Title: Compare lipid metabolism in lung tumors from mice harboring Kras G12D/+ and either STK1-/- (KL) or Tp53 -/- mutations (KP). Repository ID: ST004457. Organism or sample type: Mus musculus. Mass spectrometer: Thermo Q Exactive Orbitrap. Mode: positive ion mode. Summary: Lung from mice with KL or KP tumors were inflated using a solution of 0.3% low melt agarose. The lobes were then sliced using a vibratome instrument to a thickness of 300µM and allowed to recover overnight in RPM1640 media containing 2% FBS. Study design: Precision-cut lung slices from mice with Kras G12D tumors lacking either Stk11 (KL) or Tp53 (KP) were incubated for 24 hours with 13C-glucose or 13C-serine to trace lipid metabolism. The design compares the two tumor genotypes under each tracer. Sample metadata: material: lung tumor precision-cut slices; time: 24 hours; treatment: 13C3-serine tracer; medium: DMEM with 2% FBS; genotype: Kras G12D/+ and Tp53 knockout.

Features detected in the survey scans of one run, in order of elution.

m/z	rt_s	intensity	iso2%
946.718	775	2.3e6	-
948.724	775	7.6e5	-
836.660	775	6.7e5	-
586.531	776	1.5e6	-
889.699	777	1.7e6	-
947.721	777	1.2e6	-
1136.802	777	6.3e5	-
1625.291	777	5.5e5	-
845.609	777	5.3e5	-
567.498	777	1.6e6	-
1022.807	777	8.1e5	-
1339.882	778	3.1e6	38
1020.800	778	1.9e6	-
760.621	778	1.8e6	-
863.635	778	1.3e6	-
867.683	778	1.3e6	-
666.639	778	1.3e6	-
820.584	778	1.1e6	-
512.197	778	9.3e5	-
853.676	778	5.8e5	-
851.709	779	3.4e6	-
589.480	779	1.6e6	-
678.602	779	1.4e6	-
893.832	779	6.0e5	-
618.581	779	4.7e6	-
520.472	779	1.1e6	-
612.592	779	6.9e5	-
641.513	780	5.3e6	14
600.571	780	4.3e6	-
696.613	780	3.5e6	17
862.631	780	2.2e6	-
826.631	780	1.5e6	-
1021.804	780	1.4e6	-
667.642	780	1.0e6	-
917.053	780	9.3e5	-
876.764	780	8.7e5	-
761.625	780	8.0e5	-
868.686	780	7.6e5	-
954.722	780	7.4e5	-
1007.882	780	5.4e5	-
757.707	780	5.1e6	15
623.503	780	2.5e6	-
663.495	780	2.5e6	-
641.605	780	1.6e6	-
810.636	780	7.6e5	-
743.577	780	6.3e5	-
808.739	781	3.9e6	-
789.674	781	3.6e6	-
810.745	781	7.5e5	-
891.683	781	6.4e5	-
914.664	781	2.3e6	-
616.529	781	2.0e6	-
991.714	781	7.4e5	-
590.514	781	7.0e5	-
795.633	781	6.7e5	-
700.608	781	6.4e5	-
640.602	782	2.9e6	-
812.617	782	2.6e6	-
870.622	782	1.1e6	-
888.647	782	2.5e6	-
562.555	782	1.9e6	-
580.566	782	1.5e6	-
521.529	782	1.0e6	-
694.649	782	7.0e5	-
790.676	782	6.4e5	-
695.653	782	5.6e5	-
790.692	783	2.9e6	-
852.712	783	2.0e6	-
915.666	783	1.2e6	-
846.600	783	8.6e5	-
704.577	783	8.1e5	-
809.742	784	2.1e6	-
812.542	784	2.0e6	-
963.794	784	1.1e6	-
943.705	784	8.3e5	-
645.557	784	8.2e5	-
888.775	784	5.3e5	-
801.675	784	5.0e6	-
848.651	784	1.8e6	-
950.779	784	1.7e6	26
859.666	784	5.9e5	-
762.527	784	5.5e5	-
886.689	784	5.4e5	-
975.739	785	2.3e6	-
865.710	785	1.0e6	-
756.552	785	9.3e5	-
836.542	785	7.2e5	-
590.550	785	6.7e5	-
818.589	785	6.5e5	-
742.537	785	5.2e5	-
758.221	785	5.0e6	44
798.637	785	4.8e6	16
941.698	785	3.6e6	-
973.794	785	3.2e6	-
846.621	785	2.0e6	-
804.591	785	1.6e6	-
793.569	785	1.6e6	-
962.791	785	1.6e6	-
791.695	785	1.5e6	-
980.864	785	1.5e6	-
655.469	785	8.6e5	-
577.574	785	6.8e5	-
935.788	785	6.7e5	-
796.665	785	6.6e5	-
930.828	785	6.3e5	-
593.533	785	5.4e5	-
961.880	785	5.3e5	-
756.590	786	5.2e6	13
875.709	786	2.4e6	-
862.821	786	1.1e6	-
815.552	786	1.1e6	-
788.544	786	9.1e5	-
744.634	786	8.8e5	-
932.863	786	8.4e5	-
770.650	786	8.2e5	-
871.624	786	8.0e5	-
976.833	786	7.3e5	-
689.643	786	5.7e5	-
979.841	786	5.7e5	-
844.583	786	5.3e5	-
572.524	786	1.3e6	-
829.678	786	7.7e5	-
954.830	786	6.8e5	-
810.681	787	2.7e6	-
799.605	787	1.6e6	-
769.592	787	1.3e6	-
690.515	787	1.1e6	-
592.530	787	8.2e5	-
983.874	787	7.1e5	-
703.645	787	6.3e5	-
666.579	788	4.7e6	10
537.487	788	3.2e6	-
782.596	788	1.5e6	-
839.553	788	6.8e5	-
781.630	788	6.7e5	-
1193.824	788	6.5e5	-
667.529	788	2.5e6	-
631.469	788	9.6e5	-
934.785	788	8.2e5	-
948.734	788	8.1e5	-
886.628	788	5.5e5	-
593.513	789	4.3e6	-
843.656	789	6.4e5	-
867.657	789	5.9e5	-
933.864	789	5.8e5	-
689.511	789	1.7e6	-
559.544	789	1.1e6	-
854.706	789	9.3e5	-
649.518	790	1.2e6	-
958.870	790	8.9e5	-
836.760	790	5.3e5	-
924.790	790	4.5e6	-
706.575	790	2.1e6	-
857.710	790	1.8e6	19
872.637	790	1.6e6	-
847.624	790	1.5e6	-
821.650	790	1.1e6	-
1177.829	790	8.0e5	-
1031.883	790	7.2e5	-
823.640	791	2.6e6	-
531.462	791	9.2e5	-
606.582	791	6.8e5	-
817.697	791	4.6e6	-
834.754	791	2.8e6	-
696.613	791	1.5e6	-
884.769	791	1.3e6	-
1122.773	791	1.3e6	40
813.547	791	1.1e6	-
931.852	791	7.1e5	-
992.759	791	6.0e5	-
872.615	792	9.1e5	-
764.675	792	8.3e5	-
588.571	792	6.9e5	-
888.800	792	5.7e5	-
658.561	792	5.6e5	-
792.566	792	9.2e5	-
589.555	792	8.8e5	-
672.555	792	5.9e5	-
974.750	793	1.0e6	-
673.591	793	8.6e5	-
914.663	793	3.0e6	19
960.734	793	8.0e5	-
1460.141	793	6.9e5	-
1006.879	793	6.4e5	-
803.576	793	6.2e5	-
976.754	793	6.1e5	-
929.826	794	1.6e6	-
902.758	794	8.8e5	-
587.548	794	8.6e5	-
888.837	794	5.8e5	-
620.597	794	2.4e6	24
864.707	794	1.8e6	-
605.581	794	1.2e6	-
698.629	794	1.0e6	-
873.640	794	9.0e5	-
693.545	794	6.8e5	-
701.252	794	6.7e5	-
938.723	794	6.5e5	-
853.650	794	6.3e5	-
625.519	795	4.2e6	-
